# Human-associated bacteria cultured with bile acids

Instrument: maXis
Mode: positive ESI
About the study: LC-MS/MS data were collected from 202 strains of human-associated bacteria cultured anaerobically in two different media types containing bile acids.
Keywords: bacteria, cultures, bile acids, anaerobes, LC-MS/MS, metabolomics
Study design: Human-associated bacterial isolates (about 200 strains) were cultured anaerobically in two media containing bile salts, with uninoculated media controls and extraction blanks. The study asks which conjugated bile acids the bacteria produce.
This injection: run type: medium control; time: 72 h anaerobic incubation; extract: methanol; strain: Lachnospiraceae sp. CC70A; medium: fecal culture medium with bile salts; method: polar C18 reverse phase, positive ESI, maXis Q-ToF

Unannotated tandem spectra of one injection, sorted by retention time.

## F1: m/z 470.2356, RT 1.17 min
112.048 62
127.085 76
152.056 87
155.081 100
187.078 57
198.112 61
214.123 64
218.048 67
313.159 63
319.141 64
324.180 63
340.173 59
397.203 79
429.240 79

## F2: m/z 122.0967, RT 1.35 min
77.039 55
78.984 8
79.054 49
81.057 9
81.939 5
84.080 5
91.055 11
95.048 20
99.949 6
103.053 81
104.900 4
105.042 6
105.070 100
106.074 19

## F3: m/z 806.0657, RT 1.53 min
136.063 11
152.059 11
185.044 38
244.161 12
350.983 12
402.965 13
425.413 11
494.210 12
540.072 12
543.736 14
563.909 13
572.539 12
637.600 13
644.018 100

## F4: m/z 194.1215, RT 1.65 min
80.072 12
84.042 9
84.080 18
107.050 40
112.954 8
113.963 8
116.069 8
120.083 18
121.037 8
124.993 16
133.069 10
135.044 100
148.077 9
149.061 10

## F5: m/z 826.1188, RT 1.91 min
125.067 5
152.056 6
188.071 46
189.076 11
205.095 33
208.095 4
280.116 5
418.149 5
455.707 4
551.090 5
620.740 6
622.027 100
623.034 18
624.026 6

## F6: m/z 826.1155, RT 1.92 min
188.071 33
189.072 6
190.075 3
204.093 2
205.096 15
206.100 2
353.146 2
398.987 2
540.015 2
543.055 2
603.554 3
622.030 100
623.029 11

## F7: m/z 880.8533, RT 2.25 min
114.031 15
258.103 15
444.180 17
511.256 16
598.247 16
659.281 33
659.773 29
714.313 16
787.821 83
788.814 33
789.332 17
789.843 17
828.778 16
880.861 100

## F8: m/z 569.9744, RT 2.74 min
84.082 19
116.068 26
120.082 100
159.092 20
183.151 22
186.123 30
187.073 38
191.121 20
213.123 26
219.152 54
288.142 20
334.185 17
455.220 17
481.263 19

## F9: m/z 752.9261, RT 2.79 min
173.091 21
201.124 20
213.095 18
215.139 100
216.143 22
245.138 18
341.164 22
344.184 74
387.249 21
453.241 27
588.309 37
636.342 22
653.353 30
654.364 23

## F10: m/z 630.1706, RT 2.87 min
217.133 7
261.049 10
303.087 100
304.086 12
325.074 26
331.065 10
331.103 74
332.102 7
334.080 10
476.110 37
483.115 33
485.074 11
485.127 9
521.097 11

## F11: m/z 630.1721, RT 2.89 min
85.031 12
120.081 18
192.983 11
231.126 10
303.086 100
304.085 17
325.069 27
327.076 12
331.102 72
476.115 27
480.276 10
483.112 26
484.117 13
487.117 17

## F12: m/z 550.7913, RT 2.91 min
84.045 28
86.094 18
87.058 23
120.079 23
126.134 18
155.079 18
230.113 100
231.118 25
235.146 28
240.168 19
253.162 16
257.128 20
337.220 45
419.227 19

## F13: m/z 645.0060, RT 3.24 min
86.098 91
129.102 100
245.129 90
254.114 51
370.226 51
389.721 79
410.241 46
445.251 50
469.124 50
487.185 51
533.814 51
568.255 59
578.306 49
624.327 51

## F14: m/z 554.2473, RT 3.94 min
141.102 7
148.033 5
198.201 9
199.072 5
227.041 6
241.080 5
305.113 6
352.900 7
459.223 6
466.228 5
486.857 7
518.234 9
536.232 24
554.250 100

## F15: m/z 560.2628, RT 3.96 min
84.082 4
100.079 5
356.171 4
422.864 4
423.167 4
432.887 4
506.226 9
508.247 5
516.176 4
524.241 5
541.242 4
557.244 8
558.252 10
560.261 100

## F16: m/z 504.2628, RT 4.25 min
191.901 5
229.086 8
260.861 6
266.083 6
327.045 5
361.867 6
394.353 6
410.153 5
441.250 6
468.243 7
468.753 11
486.249 14
487.259 6
504.264 100

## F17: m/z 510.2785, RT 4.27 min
134.923 8
159.119 12
175.008 8
230.013 9
251.114 7
315.984 13
355.010 14
402.840 11
413.871 8
456.245 12
474.258 14
484.205 9
492.262 8
510.276 100

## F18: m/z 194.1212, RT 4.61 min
95.052 23
107.049 56
108.051 15
130.959 5
135.044 100
135.092 10
136.048 18
137.125 5
140.024 6
153.121 10
172.952 7
176.116 9
194.120 8

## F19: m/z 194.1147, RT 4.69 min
84.959 12
107.048 40
120.079 11
122.089 5
132.903 10
133.099 5
134.070 6
134.964 8
135.044 100
137.112 6
149.045 7
160.925 8
175.129 9
194.118 15

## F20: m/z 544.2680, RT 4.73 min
128.950 7
136.914 7
194.930 12
220.933 7
248.921 6
278.941 7
312.953 8
321.923 6
340.880 9
415.008 8
426.834 7
465.050 9
513.299 7
544.267 100

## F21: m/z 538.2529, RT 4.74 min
234.023 10
262.917 14
282.970 14
307.220 11
316.193 10
326.185 13
335.897 11
344.232 10
354.867 11
450.758 14
502.226 28
520.248 32
521.249 18
538.249 100

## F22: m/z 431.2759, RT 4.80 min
129.103 9
140.955 11
158.961 10
204.889 8
216.910 9
250.112 10
259.124 12
330.919 12
345.165 9
347.151 11
355.130 8
359.274 8
429.256 10
431.275 100

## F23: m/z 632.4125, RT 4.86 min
245.156 4
337.250 5
355.263 100
356.266 30
357.267 4
373.272 17
374.276 5
410.253 3
431.277 18
447.241 15
448.248 5
465.253 26
466.258 9
483.262 6

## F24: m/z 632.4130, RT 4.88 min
245.154 3
337.252 6
355.262 100
356.266 27
357.271 4
373.273 18
374.277 5
410.257 4
431.278 13
447.241 15
448.246 4
465.252 24
466.257 5
483.264 8

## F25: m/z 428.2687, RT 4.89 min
145.101 3
159.116 3
199.147 3
213.163 5
245.156 4
254.206 3
319.241 2
337.255 5
355.263 100
356.267 29
357.269 5
373.272 5
393.211 2
411.222 5

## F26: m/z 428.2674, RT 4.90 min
147.118 3
159.115 3
213.165 4
227.181 2
245.155 7
319.241 3
337.253 5
355.263 100
356.266 27
357.270 5
373.272 5
393.209 3
411.222 6
412.222 3

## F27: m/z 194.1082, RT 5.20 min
96.053 7
96.953 5
98.063 9
99.002 5
107.048 52
108.053 6
125.082 10
135.045 100
154.928 5
192.180 7

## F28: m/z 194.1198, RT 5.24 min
98.986 5
107.048 72
120.985 5
132.928 5
134.069 4
135.044 100
136.047 13
139.084 5
151.065 4
175.139 6

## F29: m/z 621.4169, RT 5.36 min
125.991 7
289.944 9
331.953 20
373.966 9
393.970 23
413.979 14
415.969 15
455.987 25
457.985 10
475.990 22
477.989 42
540.006 100
541.008 10
558.019 30

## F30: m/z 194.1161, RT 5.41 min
90.900 5
98.019 5
98.058 10
105.046 13
105.068 5
107.049 82
108.051 10
115.007 5
131.954 6
135.045 100
137.067 5
154.942 5
170.991 3
179.093 6

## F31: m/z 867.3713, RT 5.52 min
86.094 15
102.072 11
136.917 12
183.150 18
212.105 12
226.121 21
226.949 13
275.091 12
296.220 14
442.728 15
453.169 100
454.177 40
455.174 23
610.344 15

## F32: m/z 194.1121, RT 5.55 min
91.051 12
96.051 6
98.978 7
105.064 9
107.048 72
113.941 6
121.030 12
131.048 8
131.072 7
132.925 12
135.043 100
136.976 11
188.948 15
194.113 11

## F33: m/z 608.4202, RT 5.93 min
243.213 4
321.259 6
339.263 4
357.279 100
358.281 26
359.284 5
403.267 5
412.272 6
421.277 4
431.251 15
432.251 4
449.258 19
450.263 8
467.270 12

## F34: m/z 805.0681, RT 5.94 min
357.278 4
415.282 100
416.285 22
417.289 2
433.292 18
434.296 3
608.421 3
608.921 2

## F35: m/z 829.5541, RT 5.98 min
184.071 11
357.283 4
415.280 16
433.268 3
437.191 50
437.264 100
438.196 10
438.266 30
439.274 4
440.270 3
455.289 3
758.523 3
825.543 3
829.555 32

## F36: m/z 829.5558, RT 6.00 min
86.096 3
184.072 14
357.276 4
415.284 8
435.245 3
437.190 15
437.264 100
438.195 5
438.268 25
439.275 6
453.241 3
455.271 4
825.541 4
829.558 3

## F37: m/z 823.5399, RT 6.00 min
368.256 10
415.291 15
428.247 12
431.246 41
432.748 9
437.267 50
449.255 47
450.262 30
467.264 46
468.266 21
627.378 23
627.902 19
769.019 9
823.541 100

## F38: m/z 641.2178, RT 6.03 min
100.999 9
133.981 11
312.845 10
437.262 100
438.260 12
439.009 9
505.246 24
507.020 10
519.335 11
547.242 9
554.366 9
572.222 15
573.241 25
611.140 10

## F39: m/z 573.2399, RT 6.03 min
220.880 7
239.089 9
339.186 14
369.169 6
431.253 15
436.737 7
437.266 100
438.267 21
439.306 11
455.274 15
468.284 7
507.215 12
508.246 10
517.455 8

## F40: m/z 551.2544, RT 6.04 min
121.100 7
140.067 9
186.960 7
215.185 11
307.150 7
364.209 9
415.287 13
437.266 100
438.263 20
455.281 9
467.268 12
495.229 7
505.256 14
537.233 8

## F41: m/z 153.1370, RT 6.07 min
82.067 9
96.044 9
98.061 7
98.082 11
98.976 10
108.043 13
109.079 8
124.015 7
125.112 11
127.053 6
135.088 11
153.137 100

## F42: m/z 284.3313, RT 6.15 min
97.064 7
111.116 6
112.988 10
174.962 9
178.930 5
213.056 6
242.791 6
247.183 5
251.091 4
284.333 100

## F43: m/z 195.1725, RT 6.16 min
107.048 38
121.027 7
134.099 8
135.043 100
135.081 7
136.046 13
139.054 7
139.113 17
154.076 5

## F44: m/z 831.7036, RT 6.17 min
178.919 4
184.073 100
185.075 11
186.077 10
199.177 5
209.077 4
211.062 4
224.141 5
226.954 17
483.010 5
488.894 5
652.620 5
750.996 5
831.703 13

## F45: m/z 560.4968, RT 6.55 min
90.976 7
197.075 11
222.882 6
253.112 7
256.274 9
310.845 7
327.164 8
336.930 8
442.336 7
450.958 7
487.326 8
505.367 9
540.368 7
560.500 100

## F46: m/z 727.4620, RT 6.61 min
126.052 12
128.066 13
174.956 20
182.891 12
184.073 100
252.882 12
320.872 14
367.141 15
542.500 12
544.507 13
560.498 24
566.594 14
666.488 22
727.460 57

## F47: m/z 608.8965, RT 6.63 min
115.076 9
165.050 11
200.951 100
200.984 10
201.959 11
226.950 12
242.941 12
290.859 9
315.198 13
354.330 9
409.409 8
470.735 12
606.040 10
606.396 9

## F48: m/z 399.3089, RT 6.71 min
109.103 13
110.910 8
128.951 8
144.082 11
184.068 30
189.162 9
202.133 15
219.211 9
257.118 7
264.277 9
287.129 10
290.022 7
311.288 8
399.310 100

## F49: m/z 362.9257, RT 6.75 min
89.060 6
90.976 100
124.997 6
133.065 8
158.961 12
165.047 9
184.077 9
184.892 13
195.052 6
202.861 4
226.950 6
256.097 7
289.128 6
361.132 5

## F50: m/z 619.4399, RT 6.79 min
125.990 7
289.941 11
331.958 7
351.953 9
393.973 21
413.979 11
415.968 9
416.965 7
455.989 25
475.993 21
477.991 43
540.007 100
558.017 30
619.438 16

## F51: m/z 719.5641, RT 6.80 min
180.179 7
184.074 100
185.076 11
200.953 23
264.265 23
282.281 10
310.932 20
378.914 14
379.918 7
464.725 7
556.869 8
576.502 9
579.532 9
717.592 8

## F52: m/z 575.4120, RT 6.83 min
90.977 6
97.063 7
158.966 6
232.969 5
234.205 7
261.149 6
346.786 5
348.188 5
367.146 6
485.139 5
511.406 6
513.239 5
516.318 6
575.416 100

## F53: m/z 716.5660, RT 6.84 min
174.957 18
184.075 98
226.948 18
242.938 35
252.272 18
264.269 100
265.272 16
310.929 35
336.941 13
378.915 27
518.498 38
519.489 14
536.500 16
577.507 14

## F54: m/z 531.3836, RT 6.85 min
90.977 15
97.102 8
128.955 9
130.968 7
157.101 7
158.963 11
184.883 6
198.126 4
263.037 7
343.052 5
373.200 5
465.298 10
529.342 7
531.386 100

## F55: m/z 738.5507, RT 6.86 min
164.009 6
184.072 46
186.074 4
204.059 4
221.113 4
331.192 4
419.001 4
556.522 6
558.488 5
644.405 4
682.479 5
735.484 5
736.489 10
738.550 100

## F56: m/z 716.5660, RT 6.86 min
174.951 11
184.073 40
185.081 8
200.953 14
238.929 8
252.267 15
264.268 100
265.271 7
282.277 10
378.915 9
518.495 8
520.507 6
575.505 8
579.530 6

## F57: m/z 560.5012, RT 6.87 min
85.103 10
90.977 21
146.982 11
203.004 13
206.085 11
215.058 10
252.877 12
253.006 11
291.198 14
299.083 12
331.140 10
557.359 18
557.573 15
560.505 100

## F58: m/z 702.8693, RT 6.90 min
90.977 10
135.120 7
158.964 26
184.074 100
184.888 7
185.074 10
200.952 17
226.877 13
226.952 57
294.864 9
362.929 33
430.911 10
446.909 6
498.835 7

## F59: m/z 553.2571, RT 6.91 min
85.983 4
90.976 5
125.087 4
184.889 7
226.946 4
264.268 27
298.344 9
414.425 4
419.187 14
420.190 8
459.133 4
550.626 50
551.634 23
553.253 100

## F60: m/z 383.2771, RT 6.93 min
90.972 10
97.106 8
179.066 9
184.072 6
193.083 8
221.113 7
227.085 6
243.155 5
317.134 8
325.146 8
367.094 5
381.200 7
381.231 4
383.279 100
